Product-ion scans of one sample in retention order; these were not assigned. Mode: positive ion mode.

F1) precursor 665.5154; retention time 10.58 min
M/Z: 169.105; 266.999; 279.229; 283.264; 284.276; 309.281; 311.299; 311.323; 324.986; 341.004; 341.019; 342.010; 342.028; 342.993; 343.024; 346.378; 366.327; 412.118; 429.101; 443.832; 467.352; 499.379; 516.291; 518.438; 608.586; 611.362; 630.462; 649.451
Intensity: 3; 7; 4; 100; 6; 3; 92; 3; 5; 8; 22; 5; 6; 4; 9; 4; 5; 4; 5; 3; 10; 4; 4; 6; 7; 6; 5; 4

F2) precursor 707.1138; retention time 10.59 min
M/Z: 707.169; 707.594
Intensity: 100; 1

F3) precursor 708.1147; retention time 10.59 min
M/Z: 707.169; 707.371; 707.591; 708.170
Intensity: 100; 1; 1; 77

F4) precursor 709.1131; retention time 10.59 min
M/Z: 708.171; 708.378; 708.588; 709.168; 709.500; 709.599
Intensity: 94; 1; 1; 100; 1; 22

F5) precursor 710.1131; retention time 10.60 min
M/Z: 709.169; 709.361; 709.526; 709.601; 710.171; 710.583
Intensity: 100; 1; 1; 32; 48; 6

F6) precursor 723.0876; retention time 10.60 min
M/Z: 195.137; 196.096; 226.099; 263.028; 301.218; 312.311; 343.222; 352.182; 421.218; 448.072; 456.333; 480.411; 481.385; 507.299; 521.177; 551.372; 551.508; 555.412; 562.363; 578.563; 579.571; 619.497; 679.283; 685.419; 685.455; 687.490; 721.446; 721.580
Intensity: 34; 79; 52; 42; 52; 32; 69; 32; 37; 32; 71; 34; 39; 35; 35; 39; 32; 35; 40; 34; 66; 37; 40; 100; 82; 55; 45; 71

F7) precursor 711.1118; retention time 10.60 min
M/Z: 246.060; 267.083; 321.134; 367.294; 377.226; 380.427; 381.152; 413.304; 425.339; 436.275; 441.337; 446.401; 452.275; 452.307; 472.399; 473.203; 481.054; 484.515; 493.323; 553.364; 557.570; 558.327; 592.922; 654.050; 694.326; 698.363; 709.578; 709.609
Intensity: 18; 9; 9; 11; 11; 10; 16; 17; 12; 9; 16; 12; 9; 26; 9; 14; 10; 10; 16; 10; 16; 16; 9; 13; 18; 27; 26; 100

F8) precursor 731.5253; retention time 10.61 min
M/Z: 167.069; 181.084; 195.097; 222.109; 239.226; 239.238; 239.247; 453.350; 453.371; 454.366; 461.319; 461.336; 462.338; 463.389; 475.332; 475.349; 476.350; 477.337; 489.365; 490.357; 551.507; 551.530; 552.498; 552.527; 573.493; 574.498; 579.538; 602.534
Intensity: 6; 57; 17; 9; 6; 5; 11; 7; 6; 6; 19; 15; 10; 6; 100; 47; 46; 7; 17; 7; 21; 10; 10; 12; 13; 7; 7; 6

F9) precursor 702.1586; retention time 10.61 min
M/Z: 173.978; 207.030; 221.077; 223.059; 241.220; 249.744; 267.001; 268.988; 281.048; 281.063; 283.046; 283.267; 297.287; 310.308; 313.304; 329.761; 341.019; 342.024; 343.020; 355.061; 355.080; 356.055; 356.074; 357.070; 429.090; 495.272; 628.573; 657.798
Intensity: 9; 26; 16; 45; 17; 10; 80; 12; 21; 16; 17; 24; 10; 13; 11; 13; 100; 22; 14; 40; 63; 13; 55; 14; 14; 10; 15; 11

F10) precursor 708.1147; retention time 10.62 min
M/Z: 225.056; 237.109; 243.957; 251.122; 283.267; 310.319; 359.325; 367.905; 426.361; 439.948; 453.803; 505.429; 521.313; 528.869; 529.852; 549.385; 551.533; 563.428; 570.397; 585.184; 601.318; 633.959; 637.478; 650.541; 664.897; 689.469; 694.396; 704.279
Intensity: 30; 30; 38; 33; 53; 37; 32; 35; 41; 32; 35; 33; 35; 29; 30; 100; 42; 37; 33; 34; 30; 30; 30; 42; 35; 30; 84; 53

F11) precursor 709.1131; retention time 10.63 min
M/Z: 185.115; 284.267; 360.266; 377.303; 390.300; 405.832; 406.311; 411.309; 424.033; 427.422; 439.223; 454.283; 513.055; 518.479; 542.388; 545.986; 565.536; 565.805; 591.223; 625.608; 635.526; 651.517; 664.585; 678.788; 691.586; 697.186; 697.797; 704.432
Intensity: 45; 45; 43; 41; 70; 45; 39; 54; 43; 57; 45; 39; 41; 59; 43; 48; 57; 80; 100; 71; 43; 43; 54; 55; 41; 59; 41; 39

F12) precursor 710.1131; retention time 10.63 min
M/Z: 182.030; 182.086; 311.294; 358.235; 361.159; 371.177; 381.182; 413.310; 414.226; 419.763; 423.271; 439.308; 451.295; 508.828; 513.370; 525.788; 544.937; 546.508; 550.392; 562.459; 577.523; 583.179; 589.419; 618.451; 621.326; 637.510; 651.548; 703.034
Intensity: 40; 43; 100; 38; 38; 47; 85; 89; 40; 38; 38; 47; 45; 43; 62; 40; 55; 92; 40; 58; 38; 38; 47; 58; 43; 57; 75; 45

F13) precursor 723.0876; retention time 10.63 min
M/Z: 212.187; 237.175; 243.840; 266.980; 280.171; 295.118; 301.891; 312.294; 313.166; 322.174; 323.186; 407.283; 423.322; 451.744; 453.341; 453.371; 467.477; 507.031; 536.721; 537.490; 547.418; 560.398; 575.512; 594.443; 634.545; 658.515; 665.542; 721.568
Intensity: 51; 37; 53; 37; 96; 35; 55; 78; 61; 41; 37; 41; 51; 41; 35; 100; 41; 71; 67; 37; 37; 35; 37; 37; 59; 53; 47; 82

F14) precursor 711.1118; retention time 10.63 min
M/Z: 283.221; 283.267; 294.133; 295.093; 301.212; 361.256; 373.210; 393.087; 413.314; 421.175; 433.297; 435.367; 452.227; 455.324; 466.238; 488.807; 530.849; 565.376; 569.474; 667.284; 680.525; 683.557; 709.573; 709.604
Intensity: 49; 68; 34; 45; 34; 36; 36; 36; 38; 34; 43; 49; 34; 34; 38; 36; 47; 38; 40; 34; 36; 34; 100; 75

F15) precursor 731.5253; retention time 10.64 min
M/Z: 153.055; 181.075; 181.084; 181.093; 195.104; 196.106; 210.119; 447.323; 453.341; 453.355; 453.370; 454.363; 461.312; 461.329; 475.343; 476.346; 477.314; 477.345; 478.350; 489.360; 489.377; 538.526; 551.507; 573.491; 573.519; 575.518; 579.550; 731.522
Intensity: 5; 15; 22; 4; 8; 10; 7; 6; 4; 8; 5; 12; 6; 12; 100; 24; 4; 12; 7; 13; 11; 4; 16; 15; 7; 9; 5; 7

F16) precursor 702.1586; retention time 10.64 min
M/Z: 184.113; 209.049; 223.064; 266.999; 270.000; 305.238; 312.290; 341.016; 349.151; 354.348; 355.057; 355.073; 356.081; 373.016; 411.314; 447.295; 447.341; 449.324; 477.323; 509.469; 551.493; 552.512; 565.338; 573.428; 579.541; 602.590; 647.475; 667.557
Intensity: 23; 25; 41; 100; 29; 45; 27; 49; 28; 31; 23; 31; 24; 24; 24; 58; 25; 69; 26; 34; 26; 42; 24; 38; 24; 47; 38; 24

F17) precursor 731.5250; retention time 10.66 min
M/Z: 167.072; 181.085; 453.351; 453.372; 461.300; 461.321; 462.328; 475.344; 476.344; 477.355; 489.357; 490.370; 503.374; 551.493; 551.521; 552.517; 559.481; 573.487; 574.492; 617.399; 731.520
Intensity: 6; 13; 9; 7; 4; 12; 7; 100; 24; 4; 3; 4; 4; 10; 16; 10; 3; 18; 4; 4; 9

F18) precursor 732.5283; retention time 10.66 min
M/Z: 181.081; 195.092; 195.106; 239.241; 338.901; 421.350; 439.349; 453.351; 453.373; 461.315; 475.340; 475.398; 476.341; 476.359; 476.373; 477.343; 489.372; 503.346; 504.384; 551.481; 551.504; 552.498; 552.512; 573.479; 573.513; 574.481; 574.508; 587.497
Intensity: 32; 5; 7; 6; 5; 7; 9; 20; 11; 7; 100; 5; 33; 18; 12; 12; 24; 11; 8; 11; 32; 7; 8; 25; 7; 8; 10; 10

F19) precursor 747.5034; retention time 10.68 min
M/Z: 197.080; 254.070; 269.237; 283.283; 296.187; 297.273; 331.230; 393.153; 450.289; 481.375; 491.347; 503.309; 521.370; 543.343; 547.364; 547.434; 572.765; 573.482; 587.497; 588.391; 601.501; 618.507; 633.523; 678.509; 702.956; 708.572; 709.582; 747.498
Intensity: 33; 34; 35; 66; 32; 100; 39; 52; 35; 45; 37; 39; 39; 35; 61; 34; 50; 35; 34; 40; 32; 42; 69; 44; 32; 50; 37; 37

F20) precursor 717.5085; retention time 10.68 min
M/Z: 151.038; 153.057; 241.156; 324.341; 393.257; 425.310; 425.337; 426.332; 433.297; 441.356; 447.313; 461.332; 462.319; 462.342; 466.867; 470.159; 475.353; 506.413; 547.409; 558.307; 565.506; 566.512; 587.513; 588.474; 588.524; 643.538; 670.918; 675.543
Intensity: 32; 46; 20; 21; 17; 27; 18; 41; 30; 20; 64; 87; 40; 18; 20; 23; 24; 20; 74; 23; 88; 26; 100; 38; 24; 20; 19; 37

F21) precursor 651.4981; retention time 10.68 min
M/Z: 177.162; 197.080; 198.081; 269.244; 283.274; 286.201; 293.128; 297.280; 298.309; 311.292; 330.287; 337.129; 338.347; 368.286; 379.059; 395.249; 398.250; 429.842; 509.348; 511.097; 544.920; 590.295; 612.501; 614.556; 615.532; 616.570; 618.622; 635.271
Intensity: 25; 25; 23; 24; 48; 45; 29; 34; 55; 23; 54; 29; 28; 30; 30; 31; 23; 27; 29; 42; 25; 28; 23; 100; 27; 27; 25; 24

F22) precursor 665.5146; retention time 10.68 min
M/Z: 264.275; 283.264; 284.270; 309.294; 311.296; 312.295; 393.242
Intensity: 4; 88; 6; 3; 100; 8; 5

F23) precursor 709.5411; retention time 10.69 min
M/Z: 152.054; 173.094; 188.129; 189.016; 195.094; 208.089; 217.198; 235.057; 235.099; 251.129; 252.972; 306.208; 323.160; 391.280; 397.064; 433.314; 439.316; 455.299; 478.348; 481.277; 525.830; 533.362; 545.717; 553.916; 584.086; 588.826; 598.536; 610.315
Intensity: 63; 42; 63; 56; 48; 60; 56; 38; 54; 38; 37; 100; 73; 38; 75; 44; 54; 54; 38; 42; 58; 38; 58; 38; 40; 50; 65; 54

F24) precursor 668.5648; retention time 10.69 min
M/Z: 283.265; 284.266; 284.277; 311.296; 312.300
Intensity: 100; 11; 5; 96; 22

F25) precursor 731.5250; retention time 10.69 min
M/Z: 181.085; 195.095; 240.042; 448.310; 453.356; 461.321; 466.266; 467.401; 475.295; 475.341; 476.335; 476.363; 477.349; 489.347; 489.364; 537.493; 551.511; 552.501; 552.534; 573.492; 574.510
Intensity: 22; 5; 3; 6; 9; 12; 3; 9; 3; 100; 12; 3; 3; 12; 8; 4; 21; 5; 9; 11; 4

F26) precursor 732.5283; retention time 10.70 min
M/Z: 181.077; 181.085; 181.092; 183.079; 239.232; 439.347; 448.312; 453.359; 461.324; 461.337; 462.332; 475.340; 476.340; 477.334; 477.349; 489.371; 504.383; 551.492; 551.508; 551.530; 552.506; 552.531; 559.470; 565.538; 573.464; 573.490; 574.494; 685.562
Intensity: 10; 10; 6; 4; 6; 11; 5; 18; 4; 6; 7; 100; 15; 7; 4; 9; 4; 8; 17; 10; 6; 7; 5; 4; 4; 12; 12; 4

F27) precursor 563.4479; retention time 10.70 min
M/Z: 196.049; 222.115; 279.185; 291.188; 326.286; 348.233; 379.243; 406.313; 409.266; 448.349; 490.772; 547.500
Intensity: 69; 71; 67; 71; 100; 60; 98; 64; 79; 88; 79; 57

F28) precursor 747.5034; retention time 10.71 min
M/Z: 165.027; 169.047; 184.981; 217.193; 237.212; 250.047; 283.272; 325.313; 336.204; 366.332; 379.234; 401.299; 406.304; 407.338; 475.329; 477.371; 492.382; 501.323; 503.393; 563.364; 573.438; 590.479; 594.180; 600.542; 607.533; 633.472; 663.350; 709.619
Intensity: 33; 32; 30; 28; 47; 29; 48; 47; 38; 44; 28; 48; 28; 51; 60; 28; 33; 52; 86; 44; 28; 37; 38; 30; 28; 35; 33; 100

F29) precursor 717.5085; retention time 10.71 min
M/Z: 169.195; 267.271; 277.151; 280.303; 341.319; 363.386; 398.281; 425.320; 433.289; 439.340; 440.348; 447.318; 461.245; 461.333; 461.360; 462.334; 463.322; 469.324; 540.155; 565.505; 565.535; 565.557; 567.007; 580.539; 587.483; 587.502; 646.132; 649.389
Intensity: 25; 21; 15; 30; 20; 15; 19; 48; 19; 24; 17; 50; 15; 100; 22; 36; 32; 17; 17; 23; 29; 17; 22; 19; 56; 43; 22; 26

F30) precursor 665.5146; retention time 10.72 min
M/Z: 283.257; 283.268; 309.279; 311.296; 312.300; 628.570
Intensity: 27; 66; 4; 100; 5; 4

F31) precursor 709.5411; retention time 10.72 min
M/Z: 207.089; 223.136; 291.201; 309.270; 311.290; 314.310; 323.210; 349.215; 354.690; 362.077; 377.280; 384.259; 386.706; 387.271; 413.300; 429.294; 437.286; 439.295; 487.337; 507.506; 538.089; 558.369; 588.413; 601.911; 621.946; 625.524; 629.687; 652.526
Intensity: 31; 42; 52; 73; 36; 43; 31; 45; 31; 100; 34; 58; 64; 48; 36; 31; 42; 67; 31; 73; 33; 82; 36; 51; 36; 33; 45; 40

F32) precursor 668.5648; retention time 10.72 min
M/Z: 283.263; 284.272; 311.295; 312.294; 668.560
Intensity: 100; 13; 77; 9; 4

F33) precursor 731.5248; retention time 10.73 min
M/Z: 181.081; 181.090; 191.069; 195.094; 195.107; 209.113; 366.881; 449.300; 453.352; 453.371; 461.326; 475.343; 476.324; 476.342; 476.361; 489.367; 491.343; 503.372; 504.375; 537.492; 545.045; 551.506; 552.537; 554.536; 573.475; 573.497; 574.521; 575.417
Intensity: 25; 25; 6; 6; 6; 9; 4; 4; 9; 7; 16; 100; 7; 21; 8; 9; 4; 6; 5; 4; 4; 20; 10; 5; 5; 20; 4; 4

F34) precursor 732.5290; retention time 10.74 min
M/Z: 181.074; 181.086; 322.198; 405.277; 453.357; 454.344; 461.324; 467.365; 467.384; 475.329; 475.344; 476.342; 476.363; 477.347; 489.359; 489.382; 503.381; 538.498; 551.511; 552.503; 566.529; 573.460; 573.497; 574.491; 575.497; 579.543; 691.607; 730.830
Intensity: 10; 36; 5; 7; 22; 11; 19; 13; 6; 41; 100; 20; 7; 8; 16; 8; 10; 6; 14; 9; 6; 6; 12; 14; 6; 5; 5; 6

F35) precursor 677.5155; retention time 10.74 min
M/Z: 194.089; 371.159; 379.151; 380.293; 464.470; 472.302; 492.471; 509.653; 523.353; 524.950; 531.436; 532.683; 534.315; 640.562
Intensity: 69; 80; 82; 74; 64; 64; 69; 74; 67; 64; 69; 85; 77; 100

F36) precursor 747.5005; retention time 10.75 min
M/Z: 151.035; 162.016; 170.086; 197.075; 207.171; 248.719; 269.242; 279.192; 281.158; 283.258; 307.243; 360.077; 365.274; 415.789; 475.348; 489.327; 490.389; 505.418; 519.388; 545.423; 559.466; 578.222; 589.449; 591.470; 607.303; 705.338; 708.589; 709.613
Intensity: 36; 100; 36; 55; 40; 55; 38; 42; 40; 67; 44; 95; 38; 55; 55; 55; 45; 47; 42; 51; 42; 60; 44; 40; 51; 38; 76; 44

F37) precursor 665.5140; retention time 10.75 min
M/Z: 283.263; 283.294; 284.273; 311.296; 311.320; 469.344; 660.151; 665.504
Intensity: 100; 3; 5; 91; 6; 4; 4; 3

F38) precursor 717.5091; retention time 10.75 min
M/Z: 153.050; 181.087; 239.231; 245.079; 278.191; 362.244; 439.341; 447.301; 461.331; 461.343; 462.335; 463.348; 475.346; 490.385; 508.486; 526.291; 537.499; 565.531; 566.490; 566.525; 587.493; 587.518; 589.474; 589.676; 594.396; 603.541; 670.717; 680.602
Intensity: 25; 18; 35; 17; 32; 19; 41; 49; 67; 72; 42; 37; 36; 20; 20; 20; 27; 100; 21; 41; 36; 89; 20; 42; 19; 20; 27; 25

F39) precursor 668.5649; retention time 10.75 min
M/Z: 283.263; 284.268; 311.294; 312.299
Intensity: 100; 14; 71; 21

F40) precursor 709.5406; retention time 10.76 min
M/Z: 175.149; 183.059; 191.108; 197.155; 237.134; 260.734; 274.120; 284.271; 310.129; 311.287; 311.305; 313.148; 411.807; 413.259; 438.882; 445.366; 451.246; 451.256; 451.285; 463.370; 475.858; 491.364; 569.469; 634.524; 651.555; 671.558; 680.579; 695.941
Intensity: 28; 26; 33; 32; 28; 36; 100; 42; 30; 72; 26; 35; 35; 68; 48; 29; 28; 80; 39; 28; 58; 30; 77; 46; 39; 28; 61; 35

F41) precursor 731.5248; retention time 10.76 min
M/Z: 181.074; 181.086; 195.098; 295.153; 447.295; 453.356; 453.372; 454.358; 461.316; 467.379; 475.335; 476.344; 477.339; 477.350; 489.366; 489.395; 490.385; 503.383; 551.487; 551.518; 552.517; 554.500; 560.481; 562.975; 573.485; 573.502; 573.523; 574.499
Intensity: 5; 13; 5; 4; 6; 5; 4; 4; 5; 6; 100; 28; 6; 4; 12; 8; 6; 5; 5; 15; 14; 7; 6; 4; 25; 12; 4; 15

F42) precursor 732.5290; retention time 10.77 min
M/Z: 155.109; 181.083; 195.099; 239.234; 351.225; 439.347; 453.353; 454.362; 461.312; 461.328; 462.337; 475.312; 475.341; 475.377; 476.343; 476.368; 477.343; 489.359; 538.487; 545.489; 551.501; 551.536; 553.508; 565.540; 573.478; 574.509; 575.514; 603.440
Intensity: 5; 33; 4; 7; 5; 5; 13; 8; 10; 13; 7; 9; 100; 5; 26; 8; 5; 8; 5; 4; 19; 4; 8; 5; 20; 19; 5; 4

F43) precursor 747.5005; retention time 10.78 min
M/Z: 195.100; 211.097; 241.221; 259.154; 284.253; 293.136; 293.183; 297.278; 322.220; 328.664; 365.192; 405.303; 425.354; 444.331; 449.367; 477.364; 480.188; 491.323; 504.383; 517.404; 519.364; 523.489; 559.461; 590.837; 616.483; 708.576; 709.608; 729.405
Intensity: 40; 82; 52; 58; 42; 44; 84; 100; 42; 42; 88; 86; 48; 44; 54; 42; 48; 72; 42; 52; 42; 94; 54; 98; 66; 70; 48; 68

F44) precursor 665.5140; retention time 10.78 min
M/Z: 223.138; 283.263; 284.264; 311.297; 312.309; 485.319; 534.333; 594.464; 629.577
Intensity: 4; 98; 7; 100; 5; 3; 4; 4; 3

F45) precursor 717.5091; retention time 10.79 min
M/Z: 151.077; 153.057; 281.239; 294.173; 411.334; 425.314; 425.338; 436.369; 439.344; 447.317; 448.312; 461.317; 461.336; 462.332; 463.298; 475.342; 476.357; 493.358; 562.483; 565.513; 565.541; 566.534; 587.483; 587.505; 588.523; 588.554; 650.436; 690.575
Intensity: 26; 35; 24; 20; 17; 42; 27; 17; 32; 41; 22; 72; 44; 18; 15; 26; 22; 18; 21; 100; 49; 38; 20; 92; 17; 36; 19; 33

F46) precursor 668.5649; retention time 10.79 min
M/Z: 283.265; 284.268; 311.296; 312.288; 312.302; 668.564
Intensity: 96; 15; 100; 4; 11; 6

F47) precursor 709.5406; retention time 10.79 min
M/Z: 163.089; 193.010; 193.079; 198.097; 219.039; 225.048; 278.207; 301.358; 311.292; 312.310; 337.193; 375.246; 379.237; 407.303; 409.403; 416.792; 439.308; 445.380; 457.443; 465.532; 494.238; 506.497; 554.745; 565.519; 579.448; 583.441; 605.478; 688.859
Intensity: 27; 48; 31; 51; 22; 37; 33; 28; 100; 21; 21; 30; 31; 22; 28; 29; 39; 21; 21; 26; 31; 24; 22; 29; 32; 26; 21; 27

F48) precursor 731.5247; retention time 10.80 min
M/Z: 181.082; 181.093; 237.154; 453.340; 453.365; 454.363; 475.346; 476.341; 477.365; 489.353; 495.286; 503.383; 517.411; 537.489; 551.510; 552.514; 559.475; 573.482; 573.511; 574.485; 664.387
Intensity: 9; 8; 4; 5; 13; 3; 100; 21; 3; 12; 3; 4; 4; 4; 22; 4; 3; 10; 5; 6; 6

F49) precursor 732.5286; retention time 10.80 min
M/Z: 181.085; 195.096; 243.943; 313.281; 425.323; 453.351; 453.373; 454.371; 461.318; 475.336; 475.354; 476.321; 476.349; 477.324; 477.371; 489.358; 490.357; 523.492; 537.494; 551.486; 551.512; 552.521; 573.462; 573.485; 573.504; 574.487; 604.018; 690.575
Intensity: 24; 9; 5; 6; 7; 6; 16; 10; 7; 100; 48; 16; 25; 7; 12; 10; 5; 11; 12; 6; 25; 10; 8; 11; 22; 16; 5; 7

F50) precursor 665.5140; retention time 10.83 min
M/Z: 283.265; 311.297
Intensity: 100; 60

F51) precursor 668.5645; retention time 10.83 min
M/Z: 283.252; 283.267; 284.267; 311.298; 312.300; 483.280; 668.569
Intensity: 32; 100; 16; 78; 29; 3; 4

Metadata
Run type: blank
Method: UPLC-QTOF DDA MS/MS, 1 uL injection
Study: Zostera 171106 CDWpeak 150-1200mz
Tags: seagrass
MassIVE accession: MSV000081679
